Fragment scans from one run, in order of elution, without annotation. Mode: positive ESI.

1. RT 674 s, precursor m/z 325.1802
mz <- c(167.061, 185.070, 323.219, 325.180)
I <- c(5.9, 5.6, 10.9, 100.0)

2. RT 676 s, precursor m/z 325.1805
mz <- c(167.060, 185.071, 323.219, 325.180)
I <- c(5.4, 4.0, 10.8, 100.0)

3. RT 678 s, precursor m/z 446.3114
mz <- c(137.046, 150.077, 151.080, 191.103, 446.311)
I <- c(19.2, 100.0, 6.8, 5.5, 36.2)

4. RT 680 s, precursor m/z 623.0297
mz <- c(125.992, 267.942, 269.937, 289.943, 290.929, 303.196, 311.947, 325.181, 331.953, 333.947, 351.961, 373.963, 393.970, 413.977, 415.973, 455.989, 457.982, 475.992, 477.989, 540.005, 558.017, 623.032)
I <- c(9.1, 9.0, 14.2, 14.5, 13.1, 11.7, 9.0, 98.3, 23.6, 8.8, 18.7, 8.6, 37.5, 23.4, 20.8, 24.4, 10.8, 25.0, 41.3, 72.4, 25.7, 100.0)

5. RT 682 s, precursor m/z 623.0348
mz <- c(269.936, 289.943, 290.927, 291.938, 325.180, 326.184, 329.961, 331.954, 333.950, 351.960, 353.954, 393.970, 395.967, 413.975, 415.973, 455.986, 475.993, 477.988, 540.006, 541.009, 558.015, 623.030)
I <- c(9.9, 22.2, 9.8, 9.9, 66.9, 9.0, 9.0, 26.5, 9.6, 13.5, 12.2, 42.9, 9.2, 26.5, 21.8, 29.8, 32.6, 40.9, 82.3, 10.3, 27.7, 100.0)

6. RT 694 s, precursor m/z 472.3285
mz <- c(125.096, 136.062, 148.062, 404.266, 472.328)
I <- c(4.2, 100.0, 20.9, 12.4, 46.4)

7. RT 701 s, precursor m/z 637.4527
mz <- c(273.225, 301.219, 302.223, 303.217, 319.229, 320.233, 341.211)
I <- c(4.8, 100.0, 15.8, 4.3, 66.5, 11.0, 8.4)

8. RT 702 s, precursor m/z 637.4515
mz <- c(273.226, 301.219, 302.223, 319.230, 320.233, 341.213)
I <- c(4.7, 100.0, 17.8, 70.6, 10.9, 5.6)

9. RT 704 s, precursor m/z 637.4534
mz <- c(273.225, 301.219, 302.222, 303.218, 319.230, 320.234, 341.212)
I <- c(5.6, 100.0, 18.1, 4.8, 69.7, 10.1, 4.2)

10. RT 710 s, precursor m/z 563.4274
mz <- c(84.081, 133.061, 293.208, 294.212, 308.257)
I <- c(4.5, 13.2, 100.0, 16.9, 4.8)

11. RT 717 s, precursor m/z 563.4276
mz <- c(133.061, 293.208, 294.212, 308.257, 440.310)
I <- c(15.2, 100.0, 14.8, 6.1, 5.1)

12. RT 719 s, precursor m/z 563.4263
mz <- c(87.055, 133.061, 185.054, 275.187, 293.208, 294.211, 308.258, 440.310)
I <- c(4.2, 29.4, 5.2, 6.9, 100.0, 20.1, 14.7, 8.8)

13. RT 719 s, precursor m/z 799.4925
mz <- c(107.049, 139.087, 165.065, 183.076, 229.159, 231.175, 247.107, 273.188, 274.191, 279.174, 305.214, 306.218, 459.264, 477.275, 478.278, 495.285, 496.289, 497.293)
I <- c(5.0, 7.0, 4.5, 7.1, 17.1, 4.3, 4.4, 30.3, 5.0, 4.5, 38.2, 7.3, 4.6, 23.3, 6.8, 100.0, 32.8, 5.2)

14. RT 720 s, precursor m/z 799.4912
mz <- c(107.049, 139.086, 165.066, 183.076, 229.159, 273.188, 274.192, 279.172, 305.214, 306.217, 459.264, 477.275, 478.280, 495.284, 496.288, 497.292)
I <- c(4.3, 5.0, 5.0, 9.1, 17.7, 32.5, 4.8, 5.1, 41.1, 6.1, 6.3, 27.4, 7.6, 100.0, 29.5, 4.9)

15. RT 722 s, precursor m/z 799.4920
mz <- c(107.049, 139.087, 165.065, 183.076, 229.158, 273.188, 274.191, 279.174, 305.215, 306.218, 459.264, 477.275, 478.278, 495.285, 496.288, 497.291)
I <- c(6.2, 4.7, 5.3, 7.7, 24.3, 34.2, 5.8, 5.1, 41.0, 6.7, 7.3, 28.9, 9.1, 100.0, 30.5, 4.9)

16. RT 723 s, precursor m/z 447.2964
mz <- c(135.116, 137.046, 138.049, 415.270, 447.295)
I <- c(4.4, 100.0, 5.6, 10.4, 34.4)

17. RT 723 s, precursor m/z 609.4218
mz <- c(245.194, 273.188, 274.192, 305.214, 306.218)
I <- c(5.5, 100.0, 12.9, 95.7, 15.3)

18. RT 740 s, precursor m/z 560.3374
mz <- c(86.060, 133.031, 133.060, 179.038, 191.103, 268.261, 291.193, 292.196, 428.282)
I <- c(4.1, 6.1, 20.0, 5.9, 4.0, 4.2, 100.0, 18.8, 14.5)

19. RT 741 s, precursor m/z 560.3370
mz <- c(133.032, 133.061, 268.263, 291.193, 292.196, 428.282)
I <- c(5.5, 19.0, 4.0, 100.0, 16.3, 16.0)

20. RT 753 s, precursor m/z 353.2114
mz <- c(82.065, 102.054, 128.071, 353.211)
I <- c(6.6, 3.4, 22.6, 100.0)

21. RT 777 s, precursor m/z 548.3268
mz <- c(182.050, 183.051, 248.097, 266.106, 548.327)
I <- c(100.0, 9.7, 13.8, 6.5, 44.6)

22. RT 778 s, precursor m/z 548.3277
mz <- c(182.049, 183.050, 248.096, 266.106, 548.326)
I <- c(100.0, 6.6, 14.8, 5.2, 51.1)

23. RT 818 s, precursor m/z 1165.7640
mz <- c(1163.750, 1165.766)
I <- c(14.6, 100.0)

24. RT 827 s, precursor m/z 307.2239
mz <- c(109.065, 307.224)
I <- c(2.3, 100.0)

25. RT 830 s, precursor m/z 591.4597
mz <- c(307.224, 308.228, 308.255)
I <- c(100.0, 17.7, 12.5)

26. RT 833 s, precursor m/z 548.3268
mz <- c(182.049, 183.052, 248.096, 266.107, 548.326)
I <- c(100.0, 7.9, 13.0, 5.4, 37.0)

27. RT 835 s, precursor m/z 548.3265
mz <- c(125.095, 182.049, 183.052, 248.096, 266.108, 548.326)
I <- c(4.7, 100.0, 5.5, 13.5, 6.1, 42.2)

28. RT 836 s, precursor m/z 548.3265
mz <- c(125.096, 182.050, 183.052, 248.096, 266.107, 548.326)
I <- c(4.1, 100.0, 5.4, 15.4, 5.6, 43.6)

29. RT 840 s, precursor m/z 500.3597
mz <- c(136.061, 137.064, 148.062, 500.358)
I <- c(100.0, 6.2, 23.8, 55.6)

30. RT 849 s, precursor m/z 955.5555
mz <- c(107.049, 121.101, 139.087, 165.065, 183.076, 215.143, 279.174, 459.264, 477.274, 478.277, 479.288)
I <- c(4.2, 5.8, 5.0, 4.4, 6.0, 4.9, 5.1, 4.4, 100.0, 31.9, 21.6)

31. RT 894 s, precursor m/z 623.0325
mz <- c(125.991, 267.941, 269.937, 289.942, 290.926, 291.937, 311.946, 329.959, 331.954, 351.960, 353.954, 373.964, 393.971, 413.976, 415.972, 455.987, 475.993, 477.989, 540.006, 541.008, 558.016, 623.031)
I <- c(9.7, 7.6, 10.9, 18.1, 10.5, 10.5, 9.4, 9.9, 26.1, 18.7, 8.4, 9.4, 42.5, 22.6, 19.3, 27.9, 30.1, 43.4, 72.7, 9.2, 25.2, 100.0)

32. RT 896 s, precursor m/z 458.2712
mz <- c(95.085, 146.060, 164.016, 165.019, 216.138, 277.252, 293.247, 295.262, 440.261, 441.266, 458.275)
I <- c(5.0, 11.7, 100.0, 9.8, 27.4, 5.2, 4.2, 4.3, 17.3, 4.9, 9.5)

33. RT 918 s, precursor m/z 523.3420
mz <- c(95.085, 121.101, 147.118, 197.081, 256.264, 257.267, 268.263, 269.266, 303.161, 523.339)
I <- c(5.3, 6.3, 5.0, 31.8, 100.0, 14.2, 52.7, 8.6, 6.5, 8.6)

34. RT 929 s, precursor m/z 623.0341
mz <- c(125.991, 269.936, 289.943, 290.927, 291.938, 307.223, 331.954, 351.960, 353.955, 365.266, 366.270, 372.290, 393.971, 413.977, 415.973, 455.988, 457.984, 475.995, 477.989, 540.006, 558.016, 623.032)
I <- c(19.8, 17.9, 27.5, 16.2, 18.0, 17.5, 37.9, 33.0, 16.6, 46.5, 20.9, 19.5, 52.3, 34.8, 33.4, 35.6, 14.3, 44.8, 61.9, 98.1, 42.3, 100.0)

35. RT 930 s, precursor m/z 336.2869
mz <- c(335.255, 336.287)
I <- c(31.5, 100.0)

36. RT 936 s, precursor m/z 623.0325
mz <- c(125.991, 269.936, 289.943, 290.928, 291.938, 331.953, 333.949, 351.960, 353.955, 373.963, 393.970, 395.966, 413.976, 415.971, 455.987, 457.984, 475.994, 477.988, 540.005, 541.009, 558.017, 623.031)
I <- c(8.6, 10.3, 16.1, 8.1, 9.3, 24.7, 7.8, 17.0, 7.6, 8.5, 39.6, 7.3, 25.4, 20.2, 27.1, 8.2, 31.7, 46.2, 81.0, 7.7, 29.8, 100.0)

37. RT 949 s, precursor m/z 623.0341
mz <- c(125.991, 269.937, 289.943, 290.927, 291.938, 329.958, 331.954, 333.950, 351.960, 353.956, 373.965, 393.970, 413.977, 415.972, 455.987, 457.984, 475.994, 477.989, 540.006, 541.010, 558.016, 623.032)
I <- c(8.9, 11.4, 15.8, 10.2, 9.5, 8.0, 22.5, 8.8, 18.8, 10.1, 8.2, 43.2, 24.5, 24.1, 28.6, 9.1, 32.5, 45.8, 76.3, 8.4, 29.8, 100.0)

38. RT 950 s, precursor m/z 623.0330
mz <- c(125.992, 269.936, 274.931, 287.947, 289.943, 290.928, 291.939, 311.947, 331.953, 351.960, 373.963, 393.971, 413.976, 415.972, 455.988, 457.984, 475.993, 477.989, 540.006, 541.010, 558.017, 623.032)
I <- c(10.0, 12.2, 9.0, 9.1, 19.3, 10.2, 10.0, 9.0, 28.6, 20.6, 9.4, 48.0, 31.0, 22.5, 32.4, 11.3, 37.2, 50.1, 86.2, 10.0, 33.1, 100.0)

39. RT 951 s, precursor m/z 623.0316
mz <- c(125.991, 269.938, 287.947, 289.944, 290.927, 291.939, 329.958, 331.953, 333.950, 351.961, 353.955, 393.970, 413.976, 415.974, 455.987, 457.986, 475.993, 477.989, 540.006, 541.010, 558.017, 623.032)
I <- c(8.3, 12.6, 8.0, 17.3, 8.0, 9.7, 8.2, 22.9, 9.1, 17.5, 9.8, 41.5, 22.0, 18.8, 27.4, 8.3, 29.7, 44.2, 77.8, 11.3, 28.8, 100.0)

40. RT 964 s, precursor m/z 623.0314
mz <- c(125.991, 269.937, 287.948, 289.943, 290.927, 291.939, 329.958, 331.953, 351.960, 352.945, 353.957, 393.970, 413.976, 415.973, 455.988, 457.984, 475.994, 477.988, 540.006, 541.011, 558.016, 623.031)
I <- c(12.4, 11.6, 9.0, 17.3, 10.3, 8.9, 8.5, 22.7, 18.8, 8.1, 10.3, 43.0, 28.5, 21.4, 29.5, 8.2, 29.6, 41.6, 79.5, 10.7, 29.3, 100.0)

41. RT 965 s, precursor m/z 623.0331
mz <- c(125.991, 269.936, 274.932, 289.944, 290.928, 329.958, 331.954, 333.949, 351.959, 353.956, 373.964, 393.970, 413.976, 415.972, 455.987, 457.985, 475.993, 477.989, 540.005, 541.008, 558.016, 623.030)
I <- c(10.7, 15.5, 8.5, 15.2, 9.6, 9.3, 30.2, 8.7, 21.6, 9.3, 8.9, 46.3, 28.3, 22.8, 28.9, 9.6, 36.0, 47.4, 85.5, 10.2, 30.4, 100.0)

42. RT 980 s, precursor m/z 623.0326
mz <- c(125.991, 269.937, 287.947, 289.943, 290.927, 291.941, 329.959, 331.954, 351.960, 353.956, 373.965, 393.971, 413.977, 415.972, 455.988, 457.984, 475.994, 477.989, 540.007, 541.008, 558.017, 623.031)
I <- c(11.6, 11.5, 8.4, 16.3, 11.3, 10.3, 8.4, 25.1, 18.9, 9.8, 8.9, 44.0, 26.1, 21.2, 29.6, 9.9, 35.1, 44.2, 81.5, 11.6, 32.5, 100.0)

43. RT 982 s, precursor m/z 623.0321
mz <- c(125.992, 269.937, 289.943, 290.928, 291.938, 329.958, 331.954, 351.960, 353.955, 373.965, 393.971, 395.967, 413.977, 415.973, 455.988, 457.984, 475.994, 477.990, 540.006, 541.010, 558.018, 623.032)
I <- c(9.5, 10.3, 16.6, 10.5, 10.6, 9.5, 25.6, 19.3, 9.1, 9.1, 47.9, 9.3, 29.4, 23.8, 32.8, 10.1, 34.3, 42.2, 87.7, 11.8, 33.4, 100.0)

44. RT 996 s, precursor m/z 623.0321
mz <- c(125.992, 269.936, 289.944, 290.927, 291.940, 329.957, 331.953, 333.950, 351.960, 353.955, 373.964, 393.971, 413.977, 415.972, 455.987, 457.985, 475.994, 477.990, 540.006, 541.009, 558.017, 623.032)
I <- c(8.6, 10.8, 16.7, 9.4, 9.8, 8.1, 23.4, 8.7, 15.6, 8.1, 9.3, 41.8, 24.2, 21.5, 29.1, 9.2, 35.2, 42.7, 79.2, 10.1, 28.7, 100.0)

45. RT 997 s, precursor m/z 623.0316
mz <- c(125.992, 269.937, 289.943, 290.928, 291.938, 329.959, 331.954, 333.950, 351.961, 353.956, 393.971, 395.966, 413.977, 415.973, 455.988, 457.984, 475.994, 477.989, 540.007, 541.009, 558.017, 623.032)
I <- c(8.4, 12.8, 16.7, 9.7, 9.7, 8.8, 26.9, 8.8, 18.5, 8.5, 46.7, 9.6, 25.2, 22.9, 31.9, 10.3, 35.3, 46.7, 80.0, 9.2, 32.1, 100.0)

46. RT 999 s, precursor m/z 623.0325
mz <- c(125.991, 269.937, 287.948, 289.943, 290.927, 291.938, 329.958, 331.954, 351.960, 373.963, 393.970, 395.967, 413.978, 415.972, 455.987, 457.983, 475.993, 477.990, 540.006, 541.008, 558.018, 623.031)
I <- c(7.2, 10.1, 7.4, 15.0, 8.0, 8.3, 7.0, 24.5, 16.1, 7.2, 40.3, 7.1, 23.1, 19.9, 21.9, 6.8, 28.5, 42.6, 71.2, 8.4, 27.4, 100.0)

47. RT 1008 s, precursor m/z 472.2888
mz <- c(95.086, 146.060, 164.016, 165.019, 216.138, 277.252, 307.263, 309.277, 440.261, 472.287)
I <- c(5.6, 9.5, 100.0, 7.6, 24.3, 5.7, 4.8, 5.9, 11.0, 11.6)

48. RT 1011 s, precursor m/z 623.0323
mz <- c(125.991, 269.937, 289.943, 290.927, 291.939, 329.958, 331.954, 333.950, 351.960, 353.956, 373.964, 393.970, 413.976, 415.972, 455.987, 457.984, 475.994, 477.989, 540.005, 541.011, 558.015, 623.031)
I <- c(9.5, 11.0, 15.6, 12.5, 10.1, 8.8, 24.4, 8.0, 19.0, 8.4, 8.8, 40.5, 27.6, 22.6, 32.2, 9.1, 33.2, 50.7, 84.4, 9.0, 28.1, 100.0)

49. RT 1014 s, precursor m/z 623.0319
mz <- c(125.991, 269.937, 274.931, 287.947, 289.943, 290.927, 291.938, 331.953, 333.949, 351.960, 353.954, 393.970, 413.978, 415.972, 455.987, 457.983, 475.993, 477.988, 540.006, 541.008, 558.016, 623.031)
I <- c(8.0, 10.9, 7.3, 7.4, 16.0, 8.9, 9.6, 22.0, 7.8, 17.9, 10.4, 41.6, 23.4, 19.6, 26.7, 8.0, 33.8, 41.8, 83.8, 9.3, 26.9, 100.0)

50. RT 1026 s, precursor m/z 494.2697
mz <- c(185.998, 187.001, 331.260, 332.264, 477.275, 494.268)
I <- c(100.0, 7.3, 36.4, 6.4, 4.4, 4.0)

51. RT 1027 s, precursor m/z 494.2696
mz <- c(185.998, 187.001, 331.261, 332.264, 477.275, 494.270)
I <- c(100.0, 7.3, 33.3, 5.5, 4.6, 4.0)

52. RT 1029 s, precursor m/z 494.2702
mz <- c(107.049, 165.066, 166.049, 183.077, 185.998, 187.001, 331.261, 332.264, 477.275, 494.270)
I <- c(7.1, 4.7, 5.0, 6.0, 100.0, 7.9, 31.5, 5.6, 6.9, 4.5)

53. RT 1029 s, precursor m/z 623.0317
mz <- c(125.992, 269.938, 287.948, 289.943, 290.928, 291.939, 311.949, 329.958, 331.954, 351.960, 353.956, 393.971, 395.966, 413.977, 415.972, 455.987, 475.993, 477.989, 540.005, 541.009, 558.016, 623.032)
I <- c(11.5, 12.4, 11.6, 18.5, 12.5, 11.2, 12.1, 9.5, 29.8, 19.1, 11.9, 43.3, 10.5, 28.7, 26.8, 25.9, 33.5, 44.5, 88.6, 10.8, 32.2, 100.0)

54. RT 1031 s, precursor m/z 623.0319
mz <- c(125.992, 269.937, 287.946, 289.942, 290.927, 291.939, 329.959, 331.953, 351.960, 353.955, 373.964, 393.970, 413.977, 415.973, 455.988, 457.982, 475.993, 477.991, 540.006, 541.007, 558.018, 623.031)
I <- c(8.0, 10.5, 9.2, 18.2, 10.1, 8.9, 9.4, 22.6, 19.3, 7.3, 9.1, 39.4, 20.3, 16.6, 25.3, 8.4, 28.3, 37.8, 78.2, 10.4, 27.0, 100.0)

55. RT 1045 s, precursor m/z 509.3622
mz <- c(109.101, 197.081, 198.085, 509.361)
I <- c(4.0, 100.0, 10.5, 10.5)

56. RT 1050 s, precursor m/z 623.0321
mz <- c(125.991, 269.936, 274.931, 287.949, 289.944, 290.927, 291.938, 311.947, 331.955, 333.949, 351.959, 391.974, 393.970, 413.975, 415.972, 455.987, 457.982, 475.994, 477.990, 540.006, 558.016, 623.030)
I <- c(8.3, 10.2, 8.6, 7.5, 13.8, 9.6, 8.4, 7.8, 22.6, 8.1, 19.2, 7.7, 36.4, 24.8, 16.2, 24.9, 7.9, 32.8, 39.3, 74.4, 25.7, 100.0)

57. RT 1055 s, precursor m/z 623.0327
mz <- c(125.991, 269.937, 289.943, 290.927, 291.939, 329.958, 331.953, 333.949, 351.960, 353.955, 373.965, 393.971, 413.977, 415.973, 455.987, 457.984, 475.994, 477.990, 540.006, 541.010, 558.017, 623.031)
I <- c(9.8, 10.2, 20.0, 10.9, 10.3, 8.7, 26.3, 9.3, 17.0, 10.2, 9.6, 46.3, 27.0, 23.8, 32.0, 10.1, 34.2, 50.0, 86.3, 9.4, 35.0, 100.0)

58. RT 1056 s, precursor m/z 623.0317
mz <- c(125.991, 269.937, 289.943, 290.927, 291.939, 329.958, 331.954, 333.950, 351.960, 353.956, 373.964, 393.970, 413.977, 415.972, 455.987, 457.983, 475.993, 477.989, 540.006, 541.009, 558.017, 623.031)
I <- c(8.5, 10.6, 14.2, 7.9, 7.3, 7.4, 22.0, 7.6, 15.1, 8.7, 8.6, 40.1, 23.5, 20.2, 31.5, 8.7, 33.1, 41.6, 78.4, 9.7, 31.7, 100.0)

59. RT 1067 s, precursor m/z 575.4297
mz <- c(307.190, 309.204, 321.203, 323.218, 575.427)
I <- c(5.2, 21.3, 5.7, 16.3, 100.0)

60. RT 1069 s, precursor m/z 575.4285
mz <- c(307.188, 309.204, 310.208, 321.204, 323.219, 575.427)
I <- c(6.5, 24.7, 4.4, 5.1, 17.5, 100.0)

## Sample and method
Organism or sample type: Pseudoalteromonas
Acquired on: impact II
Extract: dried (lyophilized) material
Material: bacterial culture from coral isolate
MassIVE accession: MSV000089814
